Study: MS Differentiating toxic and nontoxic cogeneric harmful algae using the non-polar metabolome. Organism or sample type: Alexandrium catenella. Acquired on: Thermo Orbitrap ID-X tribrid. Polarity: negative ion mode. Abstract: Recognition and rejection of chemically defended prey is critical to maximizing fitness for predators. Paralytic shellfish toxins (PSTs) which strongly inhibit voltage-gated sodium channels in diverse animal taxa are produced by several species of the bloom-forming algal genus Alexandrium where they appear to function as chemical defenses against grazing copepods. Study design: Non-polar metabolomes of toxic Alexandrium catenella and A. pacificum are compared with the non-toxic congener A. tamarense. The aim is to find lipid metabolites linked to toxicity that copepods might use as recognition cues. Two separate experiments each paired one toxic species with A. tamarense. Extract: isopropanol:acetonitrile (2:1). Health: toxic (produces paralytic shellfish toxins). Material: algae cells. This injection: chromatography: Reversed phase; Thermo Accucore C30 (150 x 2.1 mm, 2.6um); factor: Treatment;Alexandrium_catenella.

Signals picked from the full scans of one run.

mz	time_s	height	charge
967.545	132	1.5e5	-
1276.363	132	1.3e5	1
483.300	132	9.7e4	-
483.009	132	8.3e4	-
489.278	133	2.9e5	1
373.010	133	1.4e5	-
520.387	133	1.1e5	-
569.022	133	8.8e4	-
383.259	134	3.5e5	1
803.426	134	3.1e5	1
949.588	134	9.5e4	-
907.510	134	8.9e4	-
429.265	134	2.5e5	-
1379.811	134	2.2e5	1
1053.107	134	1.8e5	-
467.375	134	1.6e5	-
365.236	134	1.5e5	-
405.017	134	1.2e5	-
930.489	134	1.1e5	-
404.302	134	1.1e5	-
689.412	134	9.2e4	-
818.543	135	4.7e5	1
581.140	135	4.5e5	1
747.289	135	4.2e5	1
493.358	135	2.8e5	1
223.029	135	2.3e5	-
926.601	135	1.8e5	1
911.441	135	1.8e5	1
957.432	135	1.5e5	1
273.017	135	9.7e4	-
699.195	135	9.6e4	-
670.417	135	9.4e4	-
457.318	135	8.6e4	-
239.060	135	4.7e5	-
737.415	135	3.2e5	1
727.226	135	2.7e5	-
659.401	135	2.3e5	1
313.079	135	1.9e5	-
387.026	135	1.1e5	-
724.464	135	1.0e5	-
893.431	135	8.7e4	-
1044.935	135	7.9e4	-
782.470	136	2.3e5	1
833.425	136	2.3e5	1
941.437	136	2.0e5	1
939.421	136	1.6e5	-
800.532	136	1.3e5	-
797.448	136	1.2e5	-
478.391	136	1.2e5	-
801.493	136	1.1e5	-
815.416	136	1.1e5	1
425.364	136	9.4e4	-
350.988	136	8.8e4	-
817.430	136	2.0e5	1
895.447	136	1.4e5	1
873.503	136	1.4e5	1
1534.879	136	1.1e5	-
276.992	136	1.1e5	-
1518.854	136	1.1e5	-
710.449	136	9.6e4	-
268.986	136	8.7e4	-
337.029	136	8.6e4	-
595.038	136	8.1e4	-
244.986	136	8.0e4	-
271.228	137	4.1e5	-
916.510	137	2.3e5	1
901.478	137	1.4e5	1
285.244	137	1.2e5	-
326.270	137	1.0e5	-
622.417	137	9.7e4	-
465.018	137	9.6e4	-
299.259	137	8.7e4	-
665.412	137	3.4e5	1
816.527	137	2.3e5	1
439.380	137	2.2e5	1
1033.538	137	1.8e5	1
1465.970	137	1.6e5	-
977.600	137	1.5e5	-
803.472	137	1.1e5	-
769.915	137	9.3e4	-
693.435	137	9.0e4	-
579.027	137	8.3e4	-
741.354	138	4.0e5	1
736.432	138	3.2e5	2
471.333	138	2.0e5	-
989.548	138	1.6e5	1
409.263	138	1.4e5	-
953.146	138	1.4e5	-
835.488	138	1.4e5	1
685.417	138	1.3e5	-
729.491	138	1.0e5	-
399.009	138	1.0e5	-
824.499	138	9.9e4	-
864.548	138	9.6e4	-
447.028	138	8.6e4	-
1025.489	138	8.5e4	1
716.423	138	8.1e4	-
502.376	138	7.9e4	-
379.234	139	3.2e5	-
449.312	139	2.3e5	-
789.456	139	2.3e5	1
1205.219	139	1.4e5	2
655.338	139	1.3e5	-
333.229	139	1.3e5	-
1109.676	139	1.3e5	2
771.454	139	1.0e5	-
1067.124	139	1.0e5	-
1094.932	139	9.0e4	-
1588.963	139	8.9e4	-
449.007	139	8.4e4	-
977.143	139	5.0e5	2
327.127	139	3.0e5	-
884.530	139	2.1e5	1
977.659	139	1.6e5	1
1088.957	139	1.1e5	-
512.360	139	8.8e4	-
368.998	139	8.7e4	-
456.161	139	8.6e4	-
453.290	139	8.0e4	-
1455.425	140	3.6e5	1
720.445	140	3.5e5	-
591.357	140	3.2e5	1
488.075	140	3.2e5	-
172.832	140	2.9e5	-
787.477	140	1.7e5	-
1213.722	140	1.4e5	2
1357.924	140	1.4e5	1
748.292	140	1.3e5	-
619.361	140	8.5e4	-
437.258	140	8.0e4	-
199.805	140	3.6e5	-
411.359	140	3.4e5	1
787.573	140	3.1e5	1
381.337	140	2.9e5	-
490.072	140	2.9e5	-
1365.976	140	1.6e5	-
200.859	140	1.6e5	-
987.496	140	1.2e5	1
419.302	140	1.1e5	-
1117.672	140	9.0e4	2
231.932	141	2.4e5	-
847.542	141	2.1e5	-
176.826	141	1.2e5	-
358.994	141	9.4e4	-
419.032	141	8.4e4	-
846.536	141	8.3e4	-
1157.740	141	4.1e5	2
465.283	141	1.1e5	-
433.012	141	9.7e4	-
1013.486	141	9.0e4	-
429.267	142	4.2e5	1
890.564	142	2.3e5	1
861.420	142	1.8e5	1
995.521	142	1.5e5	-
457.401	142	1.4e5	-
893.583	142	1.1e5	-
333.018	142	8.1e4	-
377.268	142	3.3e5	-
844.504	142	1.9e5	-
455.192	142	1.3e5	-
667.420	142	1.1e5	-
859.572	142	1.0e5	-
717.426	142	8.7e4	-
691.408	142	8.7e4	-
853.475	143	4.4e5	1
856.494	143	4.2e5	-
1547.127	143	4.0e5	-
889.499	143	3.5e5	-
826.446	143	3.2e5	-
429.286	143	2.8e5	-
421.275	143	2.5e5	1
839.564	143	2.4e5	1
453.395	143	2.2e5	-
894.595	143	2.1e5	-
173.435	143	2.1e5	-
765.447	143	1.9e5	-
431.332	143	1.8e5	-
505.337	143	1.6e5	-
437.268	143	1.5e5	-
837.537	143	1.5e5	-
391.252	143	1.3e5	-
813.468	143	1.2e5	-
455.411	143	1.2e5	-
1007.523	143	1.1e5	-
859.561	143	1.1e5	-
909.525	143	9.4e4	-
856.579	144	4.4e5	1
297.244	144	4.3e5	-
451.380	144	3.8e5	1
997.810	144	3.7e5	1
173.436	144	3.6e5	-
829.397	144	2.6e5	-
443.302	144	2.6e5	-
159.979	144	2.6e5	-
160.974	144	2.6e5	-
475.344	144	2.4e5	-
679.364	144	2.3e5	-
379.285	144	1.9e5	-
509.362	144	1.8e5	-
825.501	144	1.8e5	-
859.452	144	1.6e5	1
899.462	144	1.6e5	1
865.543	144	1.5e5	-
449.328	144	1.5e5	-
735.520	144	1.4e5	-
428.204	144	1.4e5	-
905.531	144	1.2e5	-
156.066	144	1.2e5	-
499.365	144	1.0e5	-
1850.031	144	8.8e4	-
383.353	144	8.8e4	-
352.240	144	8.8e4	-
419.317	144	8.3e4	-
863.417	144	7.9e4	-
951.494	144	4.0e5	1
455.302	144	3.7e5	-
481.300	144	3.5e5	1
784.428	144	3.2e5	1
573.310	144	2.8e5	-
781.428	144	2.6e5	-
325.184	144	2.5e5	-
807.451	144	2.3e5	1
299.259	144	2.2e5	-
830.478	144	2.0e5	-
1030.638	144	1.7e5	2
862.501	144	1.6e5	-
847.488	144	1.6e5	1
685.466	144	1.5e5	-
641.440	144	1.4e5	-
842.527	144	1.4e5	-
495.406	144	1.3e5	-
869.473	144	1.1e5	-
455.386	144	1.1e5	-
700.446	144	9.1e4	-
805.487	144	8.6e4	-
787.427	145	4.6e5	1
707.420	145	4.3e5	1
831.457	145	4.1e5	1
641.391	145	4.0e5	1
786.387	145	3.9e5	-
881.450	145	3.5e5	1
921.526	145	3.3e5	1
156.981	145	3.0e5	-
473.307	145	2.5e5	-
890.503	145	2.3e5	-
783.426	145	2.1e5	-
255.233	145	2.1e5	-
585.364	145	1.9e5	-
877.499	145	1.9e5	-
831.503	145	1.8e5	-
597.413	145	1.6e5	-
701.430	145	1.6e5	-
737.461	145	1.6e5	-
689.400	145	1.6e5	-
1333.810	145	1.5e5	2
857.500	145	1.4e5	-
913.499	145	1.2e5	-
702.462	145	1.1e5	-
369.301	145	1.0e5	-
393.301	145	1.0e5	-
698.467	145	9.8e4	-
471.333	145	8.1e4	-
956.510	145	7.8e4	-
685.435	145	4.9e5	1
873.501	145	4.8e5	1
427.201	145	3.7e5	-
481.333	145	3.4e5	-
829.524	145	2.9e5	1
590.369	145	2.3e5	-
884.509	145	2.2e5	2
293.176	145	2.1e5	-
285.244	145	2.1e5	-
413.247	145	1.9e5	-
687.337	145	1.8e5	-
967.567	145	1.6e5	-
1724.519	145	1.6e5	-
473.293	145	1.4e5	-
750.410	145	1.3e5	-
845.527	145	1.1e5	-
681.401	146	4.6e5	1
552.392	146	3.7e5	1
379.158	146	2.6e5	-
542.363	146	2.2e5	-
903.551	146	2.2e5	-
689.448	146	2.1e5	-
1792.006	146	1.4e5	-
813.521	146	1.3e5	-
834.514	146	1.2e5	-
812.402	146	1.2e5	-
405.301	146	1.2e5	-
861.503	146	9.8e4	-
826.532	146	8.1e4	-
870.559	146	8.1e4	-
693.548	146	5.0e5	1
682.436	146	4.7e5	1
655.159	146	2.8e5	-
1297.624	146	2.8e5	1
973.517	146	2.7e5	-
892.580	146	2.4e5	-
473.328	146	2.0e5	-
883.591	146	1.7e5	1
428.270	146	1.5e5	-
355.019	146	1.3e5	-
1053.521	146	1.1e5	-
775.467	146	8.3e4	-
746.470	147	5.0e5	1
811.505	147	3.7e5	-
953.531	147	3.6e5	1
827.517	147	3.1e5	1
475.358	147	2.5e5	-
438.267	147	2.3e5	1
972.582	147	2.3e5	1
1251.825	147	2.1e5	1
869.575	147	2.0e5	1
313.079	147	2.0e5	-
381.280	147	1.7e5	-
621.377	147	1.7e5	-
981.177	147	1.6e5	-
908.575	147	1.6e5	-
937.606	147	1.6e5	-
509.422	147	1.4e5	-
692.552	147	1.4e5	-
874.518	147	1.4e5	-
975.582	147	1.4e5	-
487.020	147	1.4e5	-
867.558	147	1.2e5	1
376.271	147	1.1e5	-
231.932	147	1.0e5	-
666.368	147	1.0e5	-
250.995	147	9.6e4	-
853.544	147	9.5e4	-
820.522	147	9.1e4	-
247.000	147	8.6e4	-
870.522	147	8.3e4	-
230.987	147	8.2e4	-
657.156	147	8.1e4	-
403.267	147	4.7e5	-
402.271	147	1.6e5	-
441.370	147	1.3e5	-
449.270	147	1.1e5	-
810.574	147	1.1e5	-
819.503	147	1.1e5	-
755.381	147	1.1e5	-
447.028	147	8.8e4	-
540.273	147	8.2e4	-
483.009	147	8.0e4	-
537.323	147	7.9e4	-
825.444	148	4.4e5	-
695.453	148	2.1e5	-
878.503	148	1.2e5	-
893.584	148	1.2e5	-
910.569	148	1.2e5	-
437.023	148	1.2e5	-
415.021	148	9.0e4	-
473.005	148	8.5e4	-
909.612	148	8.2e4	-
948.585	148	4.8e5	1
1027.554	148	4.3e5	1
441.203	148	3.0e5	-
970.627	148	2.4e5	1
929.359	148	2.2e5	1
665.406	148	2.1e5	1
423.007	148	1.2e5	-
358.994	148	1.0e5	-
204.989	148	1.0e5	-
226.995	148	9.9e4	-
351.008	148	9.8e4	-
315.007	148	7.9e4	-
587.013	148	7.8e4	-
905.579	149	4.6e5	1
405.268	149	3.1e5	1
341.004	149	1.4e5	-
465.018	149	8.2e4	-
853.532	149	8.1e4	-
789.493	150	2.4e5	1
842.423	150	2.2e5	1
930.574	150	2.2e5	1
757.420	150	2.1e5	1
808.478	150	1.7e5	-
1135.571	150	1.6e5	1
485.349	150	1.6e5	-
830.543	150	4.4e5	1
595.421	150	3.4e5	1
742.444	150	3.0e5	1
299.099	150	3.0e5	-
701.402	150	2.8e5	1
936.606	150	1.9e5	-
373.010	150	1.6e5	-
657.354	150	1.5e5	-
311.259	150	1.5e5	-
291.008	150	1.4e5	-
323.013	150	1.4e5	-
192.989	150	1.3e5	-
856.437	150	1.3e5	-
1299.635	150	1.2e5	1
308.998	150	1.2e5	-
1665.957	150	1.1e5	-
524.278	150	9.9e4	-
300.992	150	9.1e4	-
631.396	150	8.9e4	-
